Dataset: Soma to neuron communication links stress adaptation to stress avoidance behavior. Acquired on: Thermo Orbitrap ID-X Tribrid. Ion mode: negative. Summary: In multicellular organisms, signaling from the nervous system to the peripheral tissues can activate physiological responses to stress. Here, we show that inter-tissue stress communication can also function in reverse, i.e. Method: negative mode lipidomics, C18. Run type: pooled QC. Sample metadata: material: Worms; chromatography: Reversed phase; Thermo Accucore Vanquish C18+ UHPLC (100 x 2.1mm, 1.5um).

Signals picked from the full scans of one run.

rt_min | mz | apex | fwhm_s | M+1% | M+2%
13.03 | 353.3057 | 5.2e4 | 152 | - | -
13.03 | 478.2372 | 4.9e4 | 76 | - | -
13.03 | 321.1916 | 4.5e4 | 76 | - | -
13.03 | 362.1897 | 4.3e4 | 24 | - | -
13.03 | 471.3323 | 4.2e4 | 46 | - | -
13.05 | 900.5930 | 8.6e4 | 11 | 55 | -
13.05 | 609.4731 | 5.5e4 | 18 | - | -
13.05 | 387.2747 | 5.5e4 | 132 | - | -
13.05 | 599.5005 | 5.3e4 | 6 | - | -
13.05 | 770.5690 | 4.4e4 | 9 | - | -
13.08 | 746.5330 | 9.7e4 | 6 | - | -
13.08 | 810.5636 | 5.3e4 | 6 | - | -
13.08 | 381.3006 | 5.0e4 | 50 | - | -
13.08 | 416.2366 | 5.0e4 | 20 | - | -
13.08 | 427.3424 | 4.9e4 | 98 | - | -
13.08 | 527.2491 | 4.7e4 | 20 | - | -
13.11 | 780.5539 | 9.2e4 | 9 | - | -
13.11 | 1488.1006 | 9.1e4 | 9 | 95 | -
13.11 | 469.3166 | 4.9e4 | 34 | - | -
13.11 | 460.2629 | 4.8e4 | 9 | - | -
13.11 | 270.2517 | 4.6e4 | 38 | - | -
13.11 | 295.1549 | 4.5e4 | 59 | - | -
13.11 | 513.3429 | 4.4e4 | 14 | - | -
13.13 | 495.4777 | 2.6e5 | 9 | 32 | -
13.13 | 772.5487 | 2.4e5 | 11 | 52 | -
13.13 | 880.6054 | 1.6e5 | 9 | 52 | -
13.16 | 806.5692 | 1.5e5 | 8 | 50 | -
13.16 | 584.5254 | 6.0e4 | 8 | - | -
13.16 | 646.2966 | 4.9e4 | 23 | - | -
13.16 | 543.3172 | 4.5e4 | 52 | - | -
13.23 | 710.5120 | 7.0e4 | 9 | - | -
13.26 | 926.6089 | 2.8e5 | 20 | 50 | 21
13.26 | 718.3140 | 2.1e5 | 12 | 34 | -
13.26 | 767.5418 | 5.2e4 | 11 | - | -
13.26 | 820.5625 | 4.5e4 | 11 | - | -
13.28 | 527.5041 | 3.4e5 | 8 | 37 | -
13.28 | 685.5042 | 2.1e5 | 12 | - | -
13.28 | 699.5773 | 1.9e5 | 8 | 48 | -
13.28 | 455.3009 | 5.2e4 | 49 | - | -
13.31 | 859.6501 | 2.2e5 | 8 | 56 | -
13.31 | 847.5811 | 7.6e4 | 24 | 56 | -
13.31 | 258.1426 | 5.1e4 | 24 | - | -
13.33 | 811.5294 | 7.7e4 | 14 | - | -
13.33 | 822.5259 | 7.0e4 | 8 | - | -
13.33 | 448.2266 | 4.5e4 | 35 | - | -
13.36 | 635.4888 | 7.3e4 | 14 | - | -
13.36 | 487.3788 | 5.1e4 | 14 | - | -
13.36 | 261.1705 | 4.6e4 | 67 | - | -
13.36 | 297.0977 | 4.4e4 | 23 | - | -
13.38 | 774.5638 | 6.6e4 | 11 | - | -
13.41 | 851.6481 | 2.8e5 | 9 | 57 | -
13.41 | 449.3608 | 1.2e5 | 9 | - | -
13.41 | 619.4428 | 8.4e4 | 8 | - | -
13.41 | 349.1863 | 5.1e4 | 88 | - | -
13.41 | 327.1083 | 4.3e4 | 26 | - | -
13.43 | 543.4627 | 3.0e5 | 8 | 35 | -
13.43 | 438.3949 | 5.5e4 | 6 | - | -
13.43 | 337.2360 | 4.6e4 | 27 | - | -
13.46 | 762.5434 | 3.9e5 | 9 | 55 | -
13.46 | 852.6112 | 3.5e5 | 11 | 54 | 19
13.46 | 727.5275 | 1.6e5 | 11 | - | -
13.46 | 894.6216 | 1.3e5 | 12 | 79 | -
13.46 | 860.5411 | 1.0e5 | 8 | 57 | -
13.46 | 845.6362 | 4.6e4 | 8 | - | -
13.49 | 365.2670 | 7.3e4 | 37 | - | -
13.49 | 499.3271 | 5.0e4 | 29 | - | -
13.51 | 673.5042 | 1.4e5 | 27 | - | -
13.51 | 437.3056 | 1.3e5 | 8 | 35 | -
13.54 | 772.5488 | 2.4e5 | 12 | 51 | -
13.54 | 596.5257 | 2.3e5 | 9 | 51 | -
13.54 | 782.5694 | 2.0e5 | 11 | 57 | -
13.54 | 792.5541 | 1.3e5 | 9 | 53 | -
13.54 | 674.5095 | 1.1e5 | 12 | - | -
13.54 | 698.5121 | 9.1e4 | 9 | - | -
13.54 | 798.5641 | 5.5e4 | 15 | - | -
13.56 | 736.5280 | 2.2e5 | 9 | 52 | -
13.56 | 836.5416 | 1.1e5 | 12 | 55 | -
13.56 | 729.6243 | 8.8e4 | 8 | - | -
13.61 | 628.5521 | 2.2e5 | 9 | 38 | -
13.61 | 848.5411 | 1.4e5 | 9 | 64 | -
13.61 | 745.5578 | 7.7e4 | 15 | - | -
13.61 | 900.5932 | 4.4e4 | 8 | - | -
13.64 | 906.6214 | 3.1e5 | 9 | 60 | 24
13.64 | 699.5196 | 3.0e5 | 9 | 61 | -
13.64 | 810.5642 | 2.3e5 | 11 | 50 | -
13.64 | 686.2694 | 7.1e4 | 8 | - | -
13.66 | 723.5198 | 1.2e5 | 11 | - | -
13.66 | 952.6246 | 1.0e5 | 9 | 52 | -
13.66 | 453.4309 | 8.1e4 | 8 | - | -
13.66 | 831.5944 | 4.9e4 | 9 | - | -
13.66 | 309.2797 | 4.7e4 | 21 | - | -
13.66 | 847.5793 | 4.2e4 | 8 | - | -
13.69 | 626.5360 | 3.1e5 | 9 | 39 | -
13.69 | 762.5431 | 2.4e5 | 8 | - | -
13.69 | 566.5148 | 1.1e5 | 9 | 57 | -
13.69 | 314.0097 | 7.1e4 | 104 | - | -
13.69 | 712.5260 | 6.7e4 | 14 | - | -
13.71 | 774.5434 | 1.8e5 | 9 | 60 | -
13.71 | 964.6240 | 1.5e5 | 11 | 55 | -
13.71 | 416.0214 | 7.5e4 | 27 | - | -
13.74 | 885.5968 | 4.8e4 | 6 | - | -
13.77 | 688.5283 | 6.2e4 | 8 | - | -
13.77 | 416.2002 | 4.3e4 | 11 | - | -
13.79 | 690.5072 | 3.9e5 | 9 | 36 | -
13.79 | 830.5305 | 3.5e5 | 9 | 53 | -
13.79 | 1498.0639 | 1.5e5 | 6 | 77 | -
13.79 | 661.5041 | 1.3e5 | 26 | 62 | -
13.79 | 748.4832 | 8.7e4 | 6 | - | -
13.79 | 748.5660 | 7.4e4 | 6 | - | -
13.79 | 413.2540 | 7.0e4 | 64 | - | -
13.79 | 535.3120 | 5.8e4 | 37 | - | -
13.79 | 330.1637 | 5.6e4 | 231 | - | -
13.79 | 573.2913 | 5.3e4 | 98 | - | -
13.79 | 297.0975 | 4.9e4 | 11 | - | -
13.79 | 281.1757 | 4.9e4 | 91 | - | -
13.79 | 559.2755 | 4.8e4 | 47 | - | -
13.82 | 939.6637 | 1.7e5 | 9 | 58 | -
13.82 | 503.2494 | 1.1e5 | 23 | - | -
13.82 | 357.2278 | 9.9e4 | 122 | - | -
13.82 | 371.2798 | 8.5e4 | 21 | - | -
13.82 | 711.5199 | 6.8e4 | 15 | - | -
13.82 | 499.2544 | 5.8e4 | 30 | - | -
13.82 | 591.3383 | 5.3e4 | 43 | - | -
13.82 | 515.3221 | 5.2e4 | 35 | - | -
13.82 | 469.2438 | 4.9e4 | 37 | - | -
13.82 | 367.1758 | 4.6e4 | 15 | - | -
13.82 | 383.3162 | 4.2e4 | 32 | - | -
13.84 | 477.2337 | 1.8e5 | 210 | - | -
13.84 | 363.2020 | 1.3e5 | 122 | - | -
13.84 | 1466.0585 | 1.1e5 | 6 | 107 | -
13.84 | 295.1185 | 6.0e4 | 56 | - | -
13.84 | 359.2434 | 5.7e4 | 70 | - | -
13.84 | 471.3322 | 5.6e4 | 26 | - | -
13.84 | 509.2600 | 5.4e4 | 41 | - | -
13.84 | 399.3111 | 5.1e4 | 41 | - | -
13.84 | 270.2517 | 4.9e4 | 26 | - | -
13.84 | 563.2705 | 4.3e4 | 114 | - | -
13.84 | 376.1690 | 4.3e4 | 55 | - | -
13.87 | 699.5196 | 2.3e5 | 12 | - | -
13.87 | 629.4994 | 1.4e5 | 8 | - | -
13.87 | 399.2383 | 1.1e5 | 119 | - | -
13.87 | 1492.0740 | 9.1e4 | 6 | - | -
13.87 | 471.2596 | 8.8e4 | 18 | - | -
13.87 | 419.2646 | 7.9e4 | 119 | - | -
13.87 | 432.9531 | 7.3e4 | 47 | - | -
13.87 | 485.3114 | 4.9e4 | 23 | - | -
13.87 | 577.3228 | 4.5e4 | 24 | - | -
13.87 | 543.2806 | 4.3e4 | 27 | - | -
13.87 | 513.2701 | 4.3e4 | 55 | - | -
13.89 | 545.4571 | 2.0e5 | 11 | 45 | -
13.89 | 415.2332 | 1.9e5 | 120 | 23 | -
13.89 | 475.2542 | 1.7e5 | 119 | 25 | -
13.89 | 799.5295 | 8.0e4 | 15 | - | -
13.89 | 292.1917 | 7.6e4 | 26 | - | -
13.89 | 448.2264 | 5.8e4 | 15 | - | -
13.89 | 483.3322 | 5.1e4 | 126 | - | -
13.89 | 519.3171 | 4.6e4 | 27 | - | -
13.89 | 459.2959 | 4.5e4 | 61 | - | -
13.89 | 295.1549 | 4.2e4 | 43 | - | -
13.92 | 1486.0854 | 2.7e5 | 8 | 87 | 51
13.92 | 383.2434 | 8.0e4 | 34 | - | -
13.92 | 1434.0535 | 6.4e4 | 9 | 114 | -
13.92 | 455.3738 | 4.3e4 | 29 | - | -
13.92 | 254.2204 | 4.2e4 | 27 | - | -
13.94 | 1460.0694 | 2.6e5 | 9 | 101 | 45
13.94 | 774.5643 | 2.4e5 | 9 | 56 | -
13.94 | 1490.1163 | 1.0e5 | 9 | 106 | -
13.94 | 742.4943 | 9.5e4 | 8 | - | -
13.94 | 747.5541 | 7.3e4 | 8 | - | -
13.94 | 445.2802 | 6.7e4 | 119 | - | -
13.94 | 1482.0515 | 6.2e4 | 6 | - | -
13.94 | 773.5704 | 6.0e4 | 6 | - | -
13.94 | 559.3482 | 5.9e4 | 37 | - | -
13.94 | 529.3013 | 5.5e4 | 94 | - | -
13.94 | 551.2707 | 5.2e4 | 122 | - | -
13.94 | 411.2383 | 5.0e4 | 15 | - | -
13.94 | 409.2954 | 4.7e4 | 18 | - | -
13.94 | 309.2797 | 4.7e4 | 21 | - | -
13.94 | 587.3067 | 4.5e4 | 11 | - | -
13.97 | 824.5410 | 3.3e5 | 12 | 42 | -
13.97 | 798.5636 | 1.7e5 | 9 | 48 | -
13.97 | 507.2443 | 6.0e4 | 58 | - | -
13.97 | 513.3064 | 5.3e4 | 24 | - | -
13.97 | 623.4887 | 5.1e4 | 24 | - | -
13.97 | 471.2959 | 5.1e4 | 164 | - | -
13.97 | 331.2124 | 4.5e4 | 82 | - | -
13.97 | 257.2119 | 4.4e4 | 38 | - | -
13.99 | 302.1652 | 3.5e5 | 14 | 22 | 20
13.99 | 798.5256 | 1.6e5 | 17 | - | -
13.99 | 803.6272 | 1.6e5 | 11 | 62 | -
13.99 | 914.6090 | 1.3e5 | 11 | 50 | -
13.99 | 790.4046 | 1.2e5 | 11 | 64 | -
13.99 | 701.5301 | 7.9e4 | 24 | - | -
13.99 | 802.5598 | 6.8e4 | 11 | - | -
13.99 | 270.2154 | 4.6e4 | 21 | - | -
13.99 | 507.2805 | 4.3e4 | 23 | - | -
13.99 | 376.2054 | 4.2e4 | 20 | - | -
13.99 | 292.0249 | 4.2e4 | 11 | - | -
14.02 | 727.4095 | 4.0e5 | 14 | 54 | 24
14.02 | 762.5437 | 4.9e4 | 12 | - | -
